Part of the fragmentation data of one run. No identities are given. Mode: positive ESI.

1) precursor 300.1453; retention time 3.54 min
Ion m/z	relative abundance
106.0633	1.000
45.0324	0.600
93.0572	0.479
92.9817	0.268
202.0852	0.218
106.1014	0.164
106.1242	0.154
118.9951	0.148
280.9165	0.147
234.2240	0.118
264.1352	0.118
230.8082	0.111
240.0711	0.109
171.8785	0.094

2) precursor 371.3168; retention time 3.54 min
Ion m/z	relative abundance
57.0697	1.000
93.0558	0.355
101.0603	0.257
55.0561	0.225
81.0676	0.190
73.0586	0.124
363.8750	0.086
254.1035	0.072
138.8283	0.072
364.7521	0.067
308.2887	0.066
228.7704	0.065
181.1916	0.065
265.7793	0.065
234.1268	0.061
252.8212	0.061
331.2323	0.060
222.9776	0.060
301.9573	0.060
48.8976	0.059

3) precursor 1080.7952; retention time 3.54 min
Ion m/z	relative abundance
137.1428	1.000
45.0333	0.691
416.4346	0.480
708.3022	0.463
455.9797	0.453
133.0898	0.433
1063.7704	0.350
183.1920	0.348
848.5847	0.288
106.1120	0.272
845.9764	0.230
485.3498	0.222
487.8983	0.220
128.0542	0.211
572.3293	0.204
811.4648	0.202
397.2668	0.199
458.8788	0.196
839.2568	0.195
1057.5952	0.195
151.9854	0.194
757.7983	0.193
884.4637	0.193
139.9473	0.193
1078.6400	0.193
308.3290	0.192
781.5102	0.192
271.2291	0.192
397.1233	0.192
751.1085	0.192
133.1461	0.183
581.4310	0.181
292.2934	0.178
390.1375	0.178
444.7520	0.178
141.9377	0.176

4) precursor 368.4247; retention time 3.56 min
Ion m/z	relative abundance
368.4229	1.000
57.0708	0.355
60.0796	0.165
239.1199	0.035
365.1731	0.033
140.0860	0.033
366.0263	0.032
344.0884	0.028
55.9346	0.028
93.0170	0.028
324.7307	0.026
189.1093	0.026
229.7883	0.026
325.8288	0.026
327.7777	0.025

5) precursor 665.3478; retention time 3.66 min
Ion m/z	relative abundance
45.0452	1.000
45.0640	0.153
621.3359	0.111
45.9463	0.067
665.3439	0.054
383.7524	0.038
509.1826	0.038
447.1060	0.036
509.2232	0.034

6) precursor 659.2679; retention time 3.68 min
Ion m/z	relative abundance
659.2625	1.000
133.0867	0.105
598.1445	0.066
482.9223	0.064
76.9677	0.057
619.4746	0.050
542.4669	0.042
594.8618	0.042
429.0015	0.040
639.9758	0.040
134.8706	0.039
538.5740	0.038
553.3038	0.037
261.9352	0.037
544.2745	0.037
494.3116	0.037
54.9977	0.037
142.1237	0.036
243.2144	0.035
631.5061	0.035
457.3789	0.035
439.9922	0.035
338.6649	0.035
111.8762	0.035
656.9219	0.034
593.2184	0.033
315.9813	0.033
564.5482	0.033
282.2080	0.033
213.0297	0.033
525.8591	0.033

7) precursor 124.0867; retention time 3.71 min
Ion m/z	relative abundance
42.0337	1.000
95.0561	0.567
42.0513	0.217
84.0372	0.130
87.9093	0.101

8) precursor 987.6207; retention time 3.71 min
Ion m/z	relative abundance
643.2848	1.000
326.2034	0.569
788.2210	0.343
770.3422	0.314
702.3854	0.265
406.1881	0.202
841.6880	0.190
702.4379	0.175
175.0947	0.164
290.9404	0.151
644.1773	0.150
643.3681	0.146
391.3409	0.140
745.4050	0.138
947.7986	0.138
958.0058	0.137
643.5078	0.135
239.1910	0.130
811.8934	0.128
212.2089	0.127
611.2814	0.127
858.8899	0.127
816.9146	0.127
926.8126	0.127
42.0166	0.127
475.1174	0.124
971.2344	0.119
486.1210	0.119
661.7034	0.118
524.8323	0.117
321.0560	0.117
152.8654	0.116
431.7527	0.116
177.8286	0.116
47.9000	0.113
669.7934	0.111

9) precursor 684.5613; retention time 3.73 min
Ion m/z	relative abundance
643.2858	1.000
177.1113	0.225
89.0605	0.214
644.2873	0.164
441.0164	0.130
643.3960	0.103
545.7750	0.077
385.3569	0.071
57.0653	0.057
548.9579	0.054
647.4836	0.052
297.3040	0.051
554.3061	0.050
101.0928	0.049
623.4973	0.048
89.0891	0.048
600.8736	0.048
625.3193	0.046
428.3116	0.046
125.8737	0.046
177.1627	0.045
667.5302	0.044
539.5127	0.041
405.8305	0.037
480.8391	0.035
301.8677	0.034
646.0477	0.034
591.8818	0.034
577.9617	0.034
630.5182	0.034
349.2220	0.031
113.0754	0.031
500.9622	0.031
247.9494	0.031
446.9480	0.031

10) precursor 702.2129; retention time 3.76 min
Ion m/z	relative abundance
355.0671	1.000
281.0562	0.503
223.0663	0.394
341.0171	0.369
445.1164	0.180
429.0801	0.174
447.3094	0.135
577.9479	0.121
429.1511	0.118
341.0566	0.117
147.0647	0.112
223.1336	0.110
355.1456	0.105
371.0918	0.085
340.3149	0.078
147.0894	0.075
356.1098	0.075
558.4777	0.075
195.2265	0.074
401.4958	0.072
503.3183	0.071
297.0852	0.069
529.5938	0.069
157.0198	0.069
570.0347	0.065
621.9794	0.065
578.0443	0.064
507.0750	0.064
266.9883	0.064
569.0340	0.063
529.9243	0.063
267.0201	0.061
543.2701	0.059

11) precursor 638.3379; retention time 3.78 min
Ion m/z	relative abundance
509.1827	1.000
565.2479	0.646
621.3146	0.533
297.1201	0.223
453.1198	0.207
335.1918	0.173
57.0714	0.141
562.1932	0.108
565.3378	0.097
223.0564	0.093
433.1574	0.092
159.0842	0.089
401.9625	0.087
213.1616	0.077
279.1000	0.076
331.2405	0.067
278.8939	0.065
377.1765	0.053
500.6797	0.053
133.1682	0.053
433.2809	0.051
193.0373	0.050
120.0972	0.049
568.3091	0.047
586.7814	0.046
355.9214	0.045
205.0242	0.043
244.9986	0.042
509.3400	0.040
271.2296	0.040
484.7420	0.040
531.6847	0.040
621.4499	0.040
565.6002	0.040
135.1042	0.040
412.3426	0.040

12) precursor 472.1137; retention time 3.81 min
Ion m/z	relative abundance
116.0535	1.000
307.9647	0.159
57.0749	0.157
285.8383	0.155
116.1041	0.112
428.8943	0.097
444.8455	0.091
388.4377	0.090
94.0571	0.090
409.8913	0.087
467.4590	0.085
264.7900	0.082
312.1629	0.080
225.1534	0.078
419.8889	0.078
470.3946	0.077
190.0884	0.075
227.8333	0.072
172.1223	0.072
312.8344	0.072
217.8073	0.071
299.8354	0.071

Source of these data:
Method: Q-TOF LC-MS/MS positive mode
Run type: pooled QC
Data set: Metabolomics Workbench ST000330 - GNPS - Effects of Zinc on GI tract metabolites (Part 1: Esophagus)
Accession: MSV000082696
